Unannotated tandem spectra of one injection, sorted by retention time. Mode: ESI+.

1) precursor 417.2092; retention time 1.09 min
85.0486=0.04
86.0956=0.11
98.0204=0.04
102.0372=0.04
116.0726=0.12
129.1032=0.05
130.0976=0.12
135.0852=0.04
143.0378=0.04
148.0623=0.04
156.1030=0.04
157.0841=0.03
158.0470=0.04
158.0941=0.08
159.0728=0.06
160.0961=0.04
164.0620=0.06
171.0708=0.05
175.1180=1.00
176.1188=0.05
181.0981=0.03
184.1080=0.06
185.0962=0.04
185.1653=0.05
187.0726=0.10
187.1393=0.04
197.1281=0.05
201.0900=0.04
201.1228=0.08
203.0896=0.04
216.0967=0.04
217.1177=0.05
228.1328=0.05
232.0251=0.05
245.1020=0.06
280.1262=0.04

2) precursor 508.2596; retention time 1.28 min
86.0938=0.08
87.0554=0.05
95.0630=0.06
99.0450=0.05
116.0704=0.24
132.1014=0.04
136.0590=0.07
138.0533=0.04
143.1160=0.07
145.0531=0.04
157.0950=0.04
161.0917=0.10
169.1325=0.04
172.0761=0.05
175.1178=1.00
182.0448=0.06
183.1000=0.04
187.1440=0.05
189.0912=0.10
202.0780=0.07
207.0937=0.13
215.1410=0.06
217.0800=0.07
218.0493=0.04
227.1016=0.04
239.0606=0.04
240.1062=0.05
242.1150=0.04
250.0959=0.04
257.1661=0.04
259.0906=0.04
265.0807=0.05
287.1706=0.04
349.1770=0.05

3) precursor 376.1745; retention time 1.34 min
84.0448=0.04
85.0068=0.05
86.0873=0.05
90.0595=0.07
95.0575=0.04
97.0247=0.08
98.0240=0.05
102.0533=0.16
108.0798=0.04
123.0561=0.04
128.0584=0.05
129.1019=0.06
130.0482=0.05
136.0612=1.00
137.0450=0.08
138.0906=0.06
141.1005=0.09
148.0597=0.06
149.0689=0.04
152.0543=0.06
156.1056=0.04
167.0736=0.05
168.0659=0.06
183.1099=0.07
184.1005=0.04
185.0581=0.07
187.0702=0.08
195.0727=0.10
198.0902=0.05
201.0829=0.13
201.1214=0.14
202.1231=0.05
216.0968=0.04
218.0668=0.04
226.1122=0.06
263.0832=0.05

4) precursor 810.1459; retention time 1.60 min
118.0805=0.06
175.1106=0.06
189.1166=0.06
190.1211=0.06
244.1033=0.05
369.0905=0.06
372.1038=0.07
379.1435=0.07
449.2271=0.05
540.0051=0.06
621.9596=0.18
622.0328=1.00
622.1197=0.06
623.0325=0.11

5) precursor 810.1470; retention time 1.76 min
189.1237=0.17
507.2061=0.07
550.8211=0.06
559.7717=0.06
559.9798=0.07
569.0578=0.06
575.7751=0.07
622.0294=1.00
623.0443=0.21
624.0203=0.08
649.6946=0.08
669.0551=0.05
693.2770=0.06
734.1717=0.06

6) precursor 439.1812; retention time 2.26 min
98.0221=0.05
102.0562=0.06
105.0601=0.05
109.0388=0.08
115.0477=0.05
115.0963=0.05
120.0448=0.08
120.0809=1.00
136.0717=0.08
151.0934=0.07
159.0779=0.11
159.1098=0.05
160.0817=0.07
167.0782=0.07
169.0981=0.06
175.0797=0.05
182.0835=0.12
183.1326=0.06
185.0924=0.07
187.1073=0.08
188.0692=0.05
191.1212=0.06
208.1037=0.05
210.0855=0.06
217.0859=0.08
228.0992=0.06
230.1248=0.05
235.1071=0.27
236.1289=0.05
244.0463=0.05
263.0981=0.08
268.0962=0.07
274.1055=0.13
275.1089=0.05
309.1899=0.05
324.1190=0.05

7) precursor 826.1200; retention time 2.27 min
188.0699=0.55
189.0737=0.07
205.0958=0.21
206.0993=0.03
622.0283=1.00
623.0316=0.13

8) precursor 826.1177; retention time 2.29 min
146.0586=0.03
188.0694=0.55
189.0712=0.06
205.0970=0.18
622.0281=1.00
623.0338=0.13

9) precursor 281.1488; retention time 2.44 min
91.0545=0.09
119.0356=0.17
120.0817=0.12
136.0621=1.00
137.0438=0.09
137.0632=0.04

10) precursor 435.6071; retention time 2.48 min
86.0990=0.06
112.0513=0.36
113.0696=0.05
120.0815=0.13
132.1061=0.06
135.0289=0.06
136.0607=1.00
142.0796=0.06
147.0761=0.08
152.0557=0.94
155.0801=0.12
157.1311=0.08
159.0735=0.05
159.1107=0.09
173.0910=0.12
187.0754=0.08
187.1060=0.07
189.0870=0.06
191.0948=0.10
197.1273=0.12
201.1249=0.24
203.0722=0.05
203.0985=0.12
203.1361=0.05
213.0878=0.05
215.0975=0.08
215.1364=0.18
216.0877=0.30
217.0773=0.07
230.1204=0.06
231.0951=0.07
232.0833=0.08
233.1204=0.07
263.1054=0.05
299.1368=0.05
332.0729=0.09

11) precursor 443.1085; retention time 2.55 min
86.0992=0.04
116.0701=0.07
127.0477=0.08
136.0613=1.00
137.0687=0.05
152.0557=0.87
153.0564=0.06
155.0824=0.06
157.0947=0.08
171.1499=0.05
173.0954=0.05
183.1152=0.07
183.1477=0.05
185.0877=0.06
185.1564=0.05
186.0827=0.04
187.1098=0.08
187.1441=0.05
199.1033=0.06
200.1354=0.04
201.1225=0.06
203.1034=0.16
212.0975=0.05
215.1367=0.08
216.0899=0.10
217.1181=0.06
226.1206=0.10
227.1018=0.12
229.1206=0.08
229.1490=0.07
230.1073=0.07
231.1089=0.04
245.1143=0.16
246.1207=0.04
274.1417=0.06
332.0775=0.08

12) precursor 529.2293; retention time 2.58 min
84.0799=0.14
110.0586=0.25
112.0509=0.88
129.1006=0.16
143.1176=0.17
155.0819=0.13
157.1340=0.14
169.0966=0.18
173.0972=0.19
183.0782=0.39
183.1473=0.16
185.0906=0.36
185.1271=0.16
185.1701=0.13
187.1065=0.14
196.0564=0.14
197.1288=0.12
201.0859=0.29
201.1230=0.17
202.0824=0.13
203.1071=0.14
209.0926=1.00
210.0865=0.17
213.0896=0.32
215.1414=0.26
217.1209=0.14
226.1183=0.71
243.1320=0.13
244.1395=0.14
272.1199=0.12
286.1803=0.40
296.1667=0.14
327.1338=0.14
357.1912=0.14
357.2192=0.17
416.1754=0.14

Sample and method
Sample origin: Mus musculus
Acquired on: maXis
Extract: methanol-water (7:3)
Method: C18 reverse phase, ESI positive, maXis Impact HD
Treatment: gavage of Glycocholic acid
Background: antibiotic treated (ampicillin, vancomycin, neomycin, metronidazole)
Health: healthy
Material: jejunum
Dataset: Antibiotic Mice All Tissue
MassIVE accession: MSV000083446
